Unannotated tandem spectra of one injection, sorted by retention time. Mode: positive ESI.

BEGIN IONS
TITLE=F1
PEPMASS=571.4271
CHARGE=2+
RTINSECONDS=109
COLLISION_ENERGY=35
117.0904 11
133.0852 100
134.0887 20
177.1114 56
178.1147 15
199.1246 8
221.1375 18
221.6393 12
222.1406 10
309.1898 7
341.3408 9
342.3441 8
428.7628 10
429.2639 19
555.4390 7
563.9177 17
573.4331 12
636.3879 9
742.4694 8
906.6968 10
950.7238 9
994.7512 10
END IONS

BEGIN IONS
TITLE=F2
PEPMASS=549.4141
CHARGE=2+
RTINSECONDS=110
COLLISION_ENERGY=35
105.0694 27
117.0904 9
131.0696 8
133.0853 100
134.0886 25
135.0896 9
173.4619 23
175.0954 9
177.1115 38
178.1146 14
199.1243 8
221.1373 15
221.6388 8
222.1404 12
243.6525 9
342.3443 10
407.2513 22
407.7529 19
542.4054 15
551.6297 13
724.4368 7
980.5866 10
END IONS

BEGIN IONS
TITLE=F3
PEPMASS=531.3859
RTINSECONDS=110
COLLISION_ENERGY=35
108.8874 15
118.9223 14
133.1009 25
333.1555 16
520.7219 13
531.3860 100
END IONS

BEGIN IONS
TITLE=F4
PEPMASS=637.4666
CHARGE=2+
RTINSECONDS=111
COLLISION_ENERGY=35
117.0904 10
124.0801 5
131.0696 7
133.0852 100
134.0887 11
173.4549 12
173.4654 10
175.0961 5
177.1114 41
199.1241 5
221.1373 10
221.6393 9
222.1413 6
265.1632 6
341.3409 9
353.2144 5
464.7762 5
629.4546 7
829.5122 5
873.5367 6
993.7460 6
1037.7676 8
END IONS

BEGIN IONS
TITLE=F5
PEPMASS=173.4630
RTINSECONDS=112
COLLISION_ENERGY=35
52.1943 72
60.3948 79
62.1529 78
66.4492 100
69.9968 90
90.0926 91
96.7757 89
100.7186 99
116.4225 95
139.4915 82
157.2452 92
162.7491 100
END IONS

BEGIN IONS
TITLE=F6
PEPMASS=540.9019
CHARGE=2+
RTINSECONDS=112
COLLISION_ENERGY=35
133.0853 100
147.3493 8
147.3593 16
147.3705 10
173.4619 13
175.0961 8
177.1114 50
199.1246 19
221.1373 22
241.2152 21
283.1743 8
295.1081 8
327.2000 32
354.3822 8
385.3676 9
503.3101 9
523.4195 12
523.6089 9
524.4232 11
591.3564 9
1036.7705 16
1074.3035 9
END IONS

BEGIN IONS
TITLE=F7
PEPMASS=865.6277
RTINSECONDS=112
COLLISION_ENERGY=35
123.8385 3
133.0853 7
135.1624 3
209.0774 4
250.8287 4
259.3279 4
308.1161 5
388.7202 5
433.9626 6
726.6920 5
865.6191 100
END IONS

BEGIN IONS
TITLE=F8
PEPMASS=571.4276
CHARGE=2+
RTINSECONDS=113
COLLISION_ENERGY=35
117.0903 14
124.0798 7
131.0694 6
133.0853 100
155.0982 6
173.4594 25
177.1114 38
199.1245 15
221.1374 27
243.1495 6
265.1635 10
341.3406 8
353.2170 6
428.2603 14
436.7740 7
562.9129 8
591.3594 6
635.3828 8
679.4083 8
696.4359 7
784.4882 6
905.6915 6
END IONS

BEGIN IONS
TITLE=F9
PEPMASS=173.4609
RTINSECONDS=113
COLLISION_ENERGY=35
51.8363 11
56.7611 11
56.8471 12
67.4632 10
70.6678 9
72.5371 11
85.6541 9
99.9695 10
108.6907 9
109.4280 10
173.4593 100
END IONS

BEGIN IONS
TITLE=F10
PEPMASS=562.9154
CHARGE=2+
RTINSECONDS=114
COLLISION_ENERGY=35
117.0904 9
131.0698 9
133.0853 100
155.0982 7
173.4583 39
177.1038 7
177.1115 48
199.1244 16
221.1375 23
265.1635 7
283.1739 8
309.1901 8
327.2005 6
341.3410 12
353.2165 7
406.2474 7
435.1584 5
441.4095 5
635.3817 6
679.4097 5
868.4177 5
1080.7969 18
END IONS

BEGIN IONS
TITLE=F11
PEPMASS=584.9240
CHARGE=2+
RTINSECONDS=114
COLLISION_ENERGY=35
117.0905 12
131.0703 12
133.0853 100
173.4553 21
173.4645 27
175.0956 21
177.1112 35
213.9274 12
221.1373 18
241.1431 23
241.2148 14
243.1502 15
261.0044 11
307.3687 12
309.1898 12
371.2274 17
390.7832 10
445.7630 12
680.6086 11
770.1728 13
1124.8068 15
1157.6083 11
END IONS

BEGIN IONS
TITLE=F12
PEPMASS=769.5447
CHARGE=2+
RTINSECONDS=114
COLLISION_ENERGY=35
131.0696 7
133.0853 100
134.0885 6
173.4559 16
173.4652 12
175.0958 6
177.1114 47
199.1244 15
221.1371 21
243.1501 7
309.1897 7
341.3399 9
355.7902 8
385.3670 10
761.5309 10
769.5437 17
1048.6439 8
1125.8231 6
1146.0127 6
1168.8486 9
1213.8750 10
1300.9210 8
END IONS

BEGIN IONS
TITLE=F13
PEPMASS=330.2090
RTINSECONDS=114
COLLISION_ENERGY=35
98.9836 100
163.9102 31
203.2375 33
242.9494 32
END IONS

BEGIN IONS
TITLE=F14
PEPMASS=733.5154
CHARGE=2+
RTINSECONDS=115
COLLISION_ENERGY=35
128.3753 5
131.0696 10
133.0853 100
173.4596 21
177.1113 45
186.5012 6
213.1830 6
221.1373 12
228.7427 7
265.1636 11
295.0923 7
296.8864 8
309.1896 9
313.3081 8
324.3849 8
329.1304 7
383.7744 7
433.4835 7
536.4170 9
644.7036 8
725.5046 14
END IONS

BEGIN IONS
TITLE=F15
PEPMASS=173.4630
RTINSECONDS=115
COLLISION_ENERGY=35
57.0695 12
65.2955 12
88.8266 11
114.8195 12
131.4773 11
173.4650 100
END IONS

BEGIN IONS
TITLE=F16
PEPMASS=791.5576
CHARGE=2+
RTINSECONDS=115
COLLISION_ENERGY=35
132.4850 10
133.0852 62
142.2286 10
144.5363 9
153.6916 11
173.4585 100
177.1116 28
191.6676 11
200.7260 12
229.0457 11
235.7797 13
286.9539 11
303.8997 12
329.6772 13
355.7394 13
805.5026 14
815.1582 14
END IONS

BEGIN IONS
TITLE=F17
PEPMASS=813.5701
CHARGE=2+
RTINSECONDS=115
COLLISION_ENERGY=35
173.4542 23
173.4633 100
177.1113 93
221.1375 44
341.3415 17
355.7910 20
385.3688 18
397.2431 19
805.0643 19
805.5584 45
813.5672 100
915.5249 15
916.5569 23
955.9123 17
960.5912 19
1004.6207 25
1092.6630 17
1210.8568 17
1257.8975 24
1300.9254 23
1301.9291 23
1345.9447 20
END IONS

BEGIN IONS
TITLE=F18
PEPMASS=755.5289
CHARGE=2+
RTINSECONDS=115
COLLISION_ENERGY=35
131.0696 9
133.0853 100
173.4607 31
177.1114 51
199.1240 7
221.1375 24
243.1501 8
265.1633 8
283.1740 7
309.1901 9
313.3095 16
353.2160 8
357.3362 12
747.0161 7
747.5172 12
755.5276 27
916.5621 7
960.5920 8
1004.6139 7
1184.8397 9
1185.8413 7
1229.8695 7
END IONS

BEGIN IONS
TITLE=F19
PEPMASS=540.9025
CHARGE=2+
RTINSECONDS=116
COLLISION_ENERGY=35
133.0852 100
155.0987 10
173.4577 69
177.1112 52
197.1166 37
199.1247 15
221.1376 22
241.1425 52
242.1461 14
309.1905 11
327.2001 14
429.2511 10
459.4961 11
462.3263 10
510.5545 11
521.9949 11
523.4186 14
591.3550 14
605.3312 11
639.6132 11
650.6296 9
679.4117 11
END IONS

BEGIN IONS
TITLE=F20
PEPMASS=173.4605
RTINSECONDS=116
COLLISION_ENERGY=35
55.1773 27
61.3700 22
65.4367 22
67.7973 22
73.0497 21
76.5020 25
84.0853 20
116.3746 22
149.2487 23
173.4644 100
END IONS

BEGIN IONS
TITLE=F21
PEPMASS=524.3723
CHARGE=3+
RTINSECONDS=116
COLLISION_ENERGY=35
133.0853 100
173.4628 36
177.1114 58
199.1243 16
207.6381 7
221.1375 31
229.6509 7
243.1503 8
265.1636 6
283.1742 11
313.3086 14
341.7763 6
357.3356 12
397.2423 5
507.4234 16
590.8654 8
591.3603 8
635.3856 9
679.4069 6
828.5105 5
876.6500 8
920.6819 8
END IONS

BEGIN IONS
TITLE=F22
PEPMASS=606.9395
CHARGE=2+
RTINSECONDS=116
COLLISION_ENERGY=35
117.0905 13
124.0800 7
131.0696 11
133.0853 100
173.4613 7
175.0961 7
177.1114 53
199.1245 12
221.1375 24
243.1505 8
265.1640 7
283.1747 6
309.1897 9
341.3408 13
353.2151 7
385.3674 7
635.3845 7
723.4373 7
767.4628 6
784.4863 8
1168.8483 19
1169.8473 7
END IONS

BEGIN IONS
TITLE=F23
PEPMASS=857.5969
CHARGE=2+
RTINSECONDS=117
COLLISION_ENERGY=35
147.3456 13
147.3541 17
147.3644 21
147.3733 12
161.1164 13
173.4598 20
175.0960 18
177.1114 100
178.1148 12
221.1374 41
221.6396 12
243.1506 14
309.1902 16
341.3393 23
353.2162 24
385.3672 18
849.5819 22
859.0994 13
1093.6719 12
1137.6980 15
1213.8728 16
1345.9526 12
END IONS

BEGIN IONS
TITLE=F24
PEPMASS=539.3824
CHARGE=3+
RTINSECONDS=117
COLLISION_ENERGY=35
152.5847 13
168.0802 13
173.4581 24
177.1114 100
197.8502 12
199.1245 48
199.6259 24
204.6587 12
221.1373 45
240.8635 14
243.1495 20
265.1638 17
283.1743 17
327.1996 22
336.8380 14
337.4703 14
357.3370 17
652.0229 16
679.3997 16
900.9788 16
1097.0189 17
1316.6442 17
END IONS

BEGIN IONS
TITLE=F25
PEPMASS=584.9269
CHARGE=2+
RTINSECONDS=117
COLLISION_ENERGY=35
113.0590 9
114.5748 8
125.4002 8
128.0563 8
133.0853 100
173.4602 100
177.1113 40
179.1058 12
197.1167 14
198.3678 13
199.1237 10
221.1378 10
221.6393 12
235.4884 11
241.1424 41
252.7195 11
265.1636 11
370.6694 10
378.0254 11
562.0073 13
639.5111 11
1100.1910 13
END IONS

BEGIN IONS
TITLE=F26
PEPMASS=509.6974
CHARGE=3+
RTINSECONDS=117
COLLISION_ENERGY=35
133.0853 100
147.3356 21
147.3439 24
147.3543 37
147.3641 30
147.3737 28
147.3831 22
173.4596 59
177.1116 56
203.1724 19
221.1379 43
225.8267 22
238.7962 25
249.8117 25
425.8158 23
429.3170 28
446.2788 25
652.4150 24
1046.2092 24
1097.5862 26
1378.5562 25
1527.1915 30
END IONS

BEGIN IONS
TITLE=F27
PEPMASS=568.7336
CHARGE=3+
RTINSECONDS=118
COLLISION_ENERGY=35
150.4219 7
173.4604 100
177.1112 57
221.1375 28
241.9705 9
251.6635 10
313.3099 18
324.0910 9
353.2153 13
416.8874 9
483.6551 11
562.7253 9
635.3911 12
640.4565 11
687.0992 10
693.7072 10
791.1044 10
872.5395 11
1063.3691 9
END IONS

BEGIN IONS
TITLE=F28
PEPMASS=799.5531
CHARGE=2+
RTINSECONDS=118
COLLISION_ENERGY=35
133.0852 32
144.7702 6
160.0405 5
170.2316 5
173.4608 100
177.1117 15
215.3811 7
221.1377 7
248.9794 6
252.9814 7
414.5994 7
472.0929 8
475.6971 8
564.0949 9
678.6981 8
842.7821 8
922.9415 8
END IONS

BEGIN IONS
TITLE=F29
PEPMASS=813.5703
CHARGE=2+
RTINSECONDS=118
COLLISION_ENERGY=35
137.2985 9
142.9364 8
149.3147 8
151.1398 8
164.3850 8
170.6502 9
173.4579 100
177.1114 15
199.1254 12
235.2683 10
258.3900 11
269.0395 10
324.2659 11
353.9691 9
385.7406 10
405.9179 10
815.0740 17
887.8138 13
END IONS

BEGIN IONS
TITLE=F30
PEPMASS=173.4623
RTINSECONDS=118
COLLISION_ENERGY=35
56.9118 9
75.8065 10
79.7858 8
100.5051 9
168.1576 9
173.4606 100
END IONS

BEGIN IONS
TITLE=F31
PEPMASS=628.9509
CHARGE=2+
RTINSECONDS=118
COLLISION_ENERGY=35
117.0906 18
131.0698 8
133.0853 100
170.4930 9
173.4617 80
177.1115 51
197.1164 10
199.1247 10
221.1375 30
241.1426 27
265.1642 10
327.1989 10
370.8911 8
385.3665 14
598.3735 8
634.1570 8
722.7300 8
767.4586 8
784.4882 13
1012.5521 8
1080.7902 10
1212.8777 18
END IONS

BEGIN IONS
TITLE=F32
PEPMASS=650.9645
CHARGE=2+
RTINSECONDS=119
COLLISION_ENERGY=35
117.0905 21
121.2802 10
133.0853 100
147.3399 17
147.3504 13
147.3599 24
147.3689 12
147.3794 11
160.1764 10
168.8219 10
173.4588 23
177.1115 51
194.9160 11
221.1374 29
245.5412 12
270.3261 11
283.1768 12
292.5460 13
479.4143 15
546.4303 12
1006.6425 12
1257.9011 18
END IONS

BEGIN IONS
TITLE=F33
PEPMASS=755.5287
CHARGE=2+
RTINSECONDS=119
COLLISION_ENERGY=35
131.0699 9
133.0853 100
161.1164 8
173.4615 80
175.0963 9
177.1115 65
199.1245 15
221.1377 34
229.6510 16
243.1504 9
313.3088 25
357.3359 17
485.2910 9
747.5170 14
755.5277 27
1004.6201 10
1052.7437 10
1093.6691 9
1185.8461 12
1272.8995 9
1273.8877 13
1316.9246 10
END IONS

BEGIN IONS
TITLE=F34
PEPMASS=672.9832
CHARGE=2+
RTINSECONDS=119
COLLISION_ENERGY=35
133.0854 100
161.1167 8
173.4564 41
173.4658 26
177.1114 53
199.1245 16
221.1375 22
265.1637 13
309.1901 8
325.3705 8
341.3407 14
343.1316 12
385.3678 13
499.7457 8
623.7459 8
665.4113 8
667.2339 8
1020.7514 10
1064.7888 8
1278.5510 8
1300.9231 29
1301.9357 11
END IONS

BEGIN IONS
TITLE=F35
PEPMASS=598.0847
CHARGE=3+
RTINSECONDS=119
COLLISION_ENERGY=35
148.0107 5
151.4440 5
155.0984 8
173.4591 100
177.1114 33
199.1246 12
202.7498 5
207.2500 6
221.1375 20
239.1474 8
243.1504 9
271.4167 6
275.7485 6
313.3091 8
335.6140 6
367.7449 7
413.8662 7
505.1418 7
593.4400 7
723.9421 7
772.5259 7
778.0474 8
END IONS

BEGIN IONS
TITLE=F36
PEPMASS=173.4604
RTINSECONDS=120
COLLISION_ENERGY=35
55.2067 13
60.1098 11
91.6440 11
94.4490 13
100.3253 13
126.9860 14
173.4570 100
END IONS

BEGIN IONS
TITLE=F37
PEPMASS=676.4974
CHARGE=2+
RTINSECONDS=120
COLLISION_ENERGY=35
123.4589 5
123.4963 7
133.0851 6
134.7711 7
140.8752 6
141.0452 7
162.7557 8
173.4595 100
177.1115 10
208.4529 8
326.4992 8
369.0351 8
378.1070 8
570.9858 9
608.0811 9
825.2751 9
1306.8719 12
END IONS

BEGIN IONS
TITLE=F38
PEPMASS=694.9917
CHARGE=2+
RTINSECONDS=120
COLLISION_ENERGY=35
133.0853 100
147.3429 9
147.3535 9
147.3632 10
147.3734 9
147.3835 9
173.4623 19
177.1115 42
199.1240 12
221.1375 23
309.1906 9
341.3397 11
386.0793 8
393.7974 8
396.1698 8
410.3711 8
421.1718 9
828.5125 10
916.5621 10
960.5900 9
1004.6166 10
1344.9486 22
END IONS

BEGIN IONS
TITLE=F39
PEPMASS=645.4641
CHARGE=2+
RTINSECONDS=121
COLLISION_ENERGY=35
117.0904 13
133.0853 100
134.0885 22
173.4571 79
173.4667 27
177.1115 34
178.1147 18
221.1373 19
358.3388 13
638.9539 13
647.4684 33
647.9377 13
745.4169 17
789.4433 12
833.4691 26
877.4869 12
965.5472 14
969.6581 17
1009.5718 13
1013.6857 14
1101.7430 25
1145.7717 12
END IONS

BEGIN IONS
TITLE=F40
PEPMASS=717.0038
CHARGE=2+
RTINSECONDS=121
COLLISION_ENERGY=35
129.3259 7
133.0853 100
133.7195 9
173.4580 22
173.4655 9
177.1114 63
183.8971 10
199.1251 9
211.3621 10
217.1362 10
221.1375 22
225.8292 11
241.1431 13
245.5620 11
336.1028 10
341.3409 11
353.2163 13
478.6622 11
922.7626 11
985.1501 11
1124.8221 13
1388.9775 30
END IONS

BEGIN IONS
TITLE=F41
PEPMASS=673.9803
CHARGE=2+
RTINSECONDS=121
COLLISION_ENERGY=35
133.0853 35
139.6353 6
150.9555 6
157.8346 7
173.4622 100
177.1115 15
198.4463 7
199.1242 11
207.1597 9
209.5671 8
228.3790 8
245.7118 10
310.9245 7
426.6389 8
530.3428 10
633.6486 8
682.7733 10
816.3511 10
1028.6322 9
1138.3961 10
1300.9303 10
1301.9399 17
END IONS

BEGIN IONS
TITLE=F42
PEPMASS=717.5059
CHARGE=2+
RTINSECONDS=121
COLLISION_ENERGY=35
133.0852 100
173.4607 69
177.1114 51
187.2679 6
199.1241 12
218.3558 7
221.1375 22
226.6493 6
229.7411 6
250.2373 6
263.7210 6
330.3612 7
334.8437 7
341.3412 16
385.3681 8
709.0081 10
757.5607 8
793.1766 9
1169.8448 9
1388.9718 22
1389.9701 19
1409.6239 7
END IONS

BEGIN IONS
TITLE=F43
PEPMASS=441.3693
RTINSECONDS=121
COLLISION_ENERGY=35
95.0850 57
182.7800 41
274.9664 50
368.6589 56
370.3107 80
371.2928 60
388.3206 69
389.3055 100
409.0750 57
END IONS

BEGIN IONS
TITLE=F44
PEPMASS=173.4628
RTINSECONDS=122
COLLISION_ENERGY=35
67.9765 73
80.9268 79
85.0383 72
132.8491 100
136.8869 92
165.8942 83
END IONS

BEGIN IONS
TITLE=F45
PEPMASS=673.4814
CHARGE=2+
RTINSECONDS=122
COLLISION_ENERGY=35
133.0853 100
141.4841 7
141.7843 8
144.5570 8
173.4555 56
173.4652 54
177.1115 47
188.2957 8
221.1375 23
226.4440 9
235.8177 10
241.1430 10
243.6321 9
295.9771 11
310.2680 12
343.1301 12
429.0363 11
749.4195 10
930.3465 11
1050.5343 12
1147.2347 11
1323.8793 13
END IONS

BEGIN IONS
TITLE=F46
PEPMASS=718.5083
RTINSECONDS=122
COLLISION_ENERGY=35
87.0440 17
89.0599 100
104.0318 9
133.0865 46
177.1125 19
221.1384 16
227.0442 10
398.1518 10
493.1139 11
496.1034 11
506.0181 9
548.7567 10
657.1469 8
END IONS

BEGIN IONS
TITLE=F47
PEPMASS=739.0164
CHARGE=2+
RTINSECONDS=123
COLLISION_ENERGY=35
132.2876 7
133.0852 72
152.4628 7
159.5616 7
173.4542 24
173.4633 100
174.0406 8
175.9053 8
177.1112 41
181.5946 8
208.7901 10
221.1381 20
263.1559 10
283.7808 9
309.1919 10
393.2160 10
495.9543 10
534.7968 10
648.4750 12
944.5889 12
947.0236 11
1433.0000 35
END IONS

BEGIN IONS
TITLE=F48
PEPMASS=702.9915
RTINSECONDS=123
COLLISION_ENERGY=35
85.1013 10
87.0443 19
88.9080 5
89.0599 100
91.9226 4
105.0892 4
112.9699 5
117.0912 11
125.9675 5
133.0863 45
139.8203 5
177.1127 23
199.1252 5
221.1384 9
222.9953 5
330.7683 5
418.7203 6
461.7149 5
478.8414 5
555.5218 5
END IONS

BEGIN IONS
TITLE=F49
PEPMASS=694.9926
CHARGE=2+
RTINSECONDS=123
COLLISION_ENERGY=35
133.0854 83
139.8217 8
158.3747 7
173.4579 100
177.1115 38
191.7645 8
200.7882 8
221.1373 17
236.7528 8
254.1505 9
283.1740 11
290.1187 8
339.2414 9
349.8016 12
385.3670 11
432.4429 11
488.9533 10
626.6183 10
726.0198 10
810.7903 10
1344.9470 19
1345.9564 11
END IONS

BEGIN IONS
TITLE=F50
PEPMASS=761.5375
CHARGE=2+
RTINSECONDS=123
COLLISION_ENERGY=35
133.0853 96
161.1155 9
173.4620 100
177.1116 56
218.1074 10
221.1377 19
246.9126 9
283.1738 10
288.4640 10
389.4802 8
401.4346 8
411.2984 11
571.6709 10
753.0370 18
761.5486 48
1038.6625 9
1196.4258 9
1238.2820 9
1309.7985 10
1337.4933 11
1477.0287 80
1478.0387 29
END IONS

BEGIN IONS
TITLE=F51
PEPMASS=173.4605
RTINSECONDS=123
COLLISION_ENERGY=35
52.4700 38
52.6616 45
56.6869 43
61.2612 38
64.8011 38
69.1331 40
69.5800 40
114.6282 40
129.6236 41
136.7992 41
147.8990 39
173.4616 100
END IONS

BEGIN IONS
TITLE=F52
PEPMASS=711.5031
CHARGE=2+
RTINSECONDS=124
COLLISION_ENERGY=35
133.0853 91
134.0885 24
173.4604 100
177.1114 37
178.1149 17
221.1381 14
265.1639 12
313.3076 12
704.9928 19
713.5109 35
713.9882 24
965.5436 24
1009.5723 24
1013.6864 13
1053.5940 19
1097.6257 16
1101.7406 22
1145.7689 15
1189.7921 20
1232.8793 15
1233.8165 16
1277.8436 14
END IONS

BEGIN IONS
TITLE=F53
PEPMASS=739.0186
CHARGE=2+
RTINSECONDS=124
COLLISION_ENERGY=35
133.0853 100
143.8067 9
145.0134 9
161.1170 11
173.4590 96
177.1116 58
192.6645 10
195.2222 10
199.1252 13
205.4710 10
221.1376 23
253.7439 10
256.8402 10
262.5341 9
283.1735 12
297.3139 10
313.7093 11
317.4352 11
341.3402 17
1356.3538 12
1432.9956 50
1433.9910 17
END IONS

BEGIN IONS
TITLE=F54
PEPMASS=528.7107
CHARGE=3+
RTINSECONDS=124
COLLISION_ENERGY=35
133.0853 100
147.3417 9
147.3495 17
147.3601 15
147.3686 10
147.3782 12
161.1166 10
173.4577 13
173.4650 8
177.1115 50
199.1245 23
221.1375 53
221.6391 13
273.6779 8
327.2014 10
375.2871 10
378.1148 10
382.5435 9
710.4070 10
720.9891 13
1269.8156 14
1282.9418 10
END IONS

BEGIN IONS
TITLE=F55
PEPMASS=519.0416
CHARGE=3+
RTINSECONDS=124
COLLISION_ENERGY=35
131.0697 6
133.0853 100
173.4605 73
177.1114 49
183.1584 6
187.3733 6
199.1247 19
221.1374 23
221.6391 10
229.6510 7
265.1634 10
309.1910 7
341.3407 9
353.2166 7
404.3726 6
441.2689 7
467.6478 6
635.3797 8
816.6345 7
940.2506 7
1086.8162 6
1162.9806 7
END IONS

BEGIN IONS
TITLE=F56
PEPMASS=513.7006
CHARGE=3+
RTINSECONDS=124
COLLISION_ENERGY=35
133.0852 100
147.3379 9
147.3462 10
147.3573 12
147.3655 9
147.3750 11
173.4611 14
177.1114 45
178.1142 11
183.1266 9
199.1245 23
221.1375 34
243.1513 13
269.1530 9
467.3592 10
547.3315 10
591.3543 12
592.3579 9
696.4376 13
904.5455 27
905.5438 16
1511.0433 10
END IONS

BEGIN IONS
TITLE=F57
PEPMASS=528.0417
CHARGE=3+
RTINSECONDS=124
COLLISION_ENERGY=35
133.0853 100
134.0888 6
134.1774 6
146.5433 5
155.0985 8
173.4591 34
177.1115 48
199.1248 15
221.1380 16
243.1512 7
265.1646 7
283.1740 8
327.1999 7
333.9144 7
341.3416 8
384.7382 11
652.4068 8
702.8160 8
897.8210 8
993.8535 8
1332.8794 9
1475.3008 9
END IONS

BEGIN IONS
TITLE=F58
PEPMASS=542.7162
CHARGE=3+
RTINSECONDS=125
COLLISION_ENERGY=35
155.0983 39
173.4554 98
173.4651 100
175.0957 21
177.1114 97
189.0215 16
196.6291 16
199.1242 19
221.1377 47
243.1507 20
265.1635 22
309.1897 16
337.7828 18
341.3412 22
385.3684 22
402.3282 17
493.1877 21
666.6757 19
856.8322 18
872.9348 18
1249.1993 22
1390.5502 19
END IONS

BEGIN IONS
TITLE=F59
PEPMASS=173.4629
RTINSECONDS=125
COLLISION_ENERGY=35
80.0477 89
82.9159 80
85.9489 94
122.0809 92
138.9025 100
END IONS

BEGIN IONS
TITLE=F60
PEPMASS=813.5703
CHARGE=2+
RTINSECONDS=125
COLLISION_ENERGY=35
173.4572 68
177.1113 49
178.1147 23
221.1378 26
309.1897 18
807.0610 17
807.5590 16
815.5753 100
816.0636 91
816.5588 16
816.6389 32
1053.5992 24
1097.6229 27
1141.6517 28
1217.8289 27
1229.7083 20
1261.8632 32
1273.7357 24
1305.8809 25
1349.9064 15
1393.9280 19
1437.9655 20
END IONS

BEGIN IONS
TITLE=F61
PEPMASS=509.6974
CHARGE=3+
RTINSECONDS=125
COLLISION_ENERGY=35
131.0696 6
133.0854 100
134.0888 14
155.0984 12
173.4594 70
177.1115 37
199.1243 8
199.6256 6
221.1374 14
230.1528 7
265.1639 10
266.1722 7
313.3094 9
357.3363 9
358.3405 6
503.3112 6
591.3618 8
591.8666 6
636.3857 7
738.1228 6
789.6127 7
962.8015 6
END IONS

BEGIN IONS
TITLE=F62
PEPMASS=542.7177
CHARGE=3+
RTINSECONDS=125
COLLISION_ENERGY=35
136.9435 16
139.3873 16
147.3379 24
147.3464 27
147.3557 47
147.3652 43
147.3730 20
147.5489 16
156.8082 15
161.1089 18
164.9843 21
173.4596 44
177.1115 100
199.6277 22
221.1377 65
221.6392 32
251.6642 22
283.9023 23
309.1887 29
527.3033 32
544.3329 30
1528.1738 29
END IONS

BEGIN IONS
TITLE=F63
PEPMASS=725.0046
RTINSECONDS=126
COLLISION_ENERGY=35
85.1013 18
87.0442 17
89.0599 100
98.0037 10
114.8929 9
133.0862 56
142.8670 12
177.1121 18
257.8945 11
258.8221 10
401.6535 12
411.2816 12
430.7493 12
444.2412 12
527.5313 12
586.1990 12
702.1754 13
END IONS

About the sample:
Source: Homo sapiens
MS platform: Obitrap ID-X Tribrid
Material: tibial bone
Decomposition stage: Skeletonised
Clinical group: deceased body donor
Method: HILIC, positive ESI, metabolomics
Time: 790 days post-mortem
Title: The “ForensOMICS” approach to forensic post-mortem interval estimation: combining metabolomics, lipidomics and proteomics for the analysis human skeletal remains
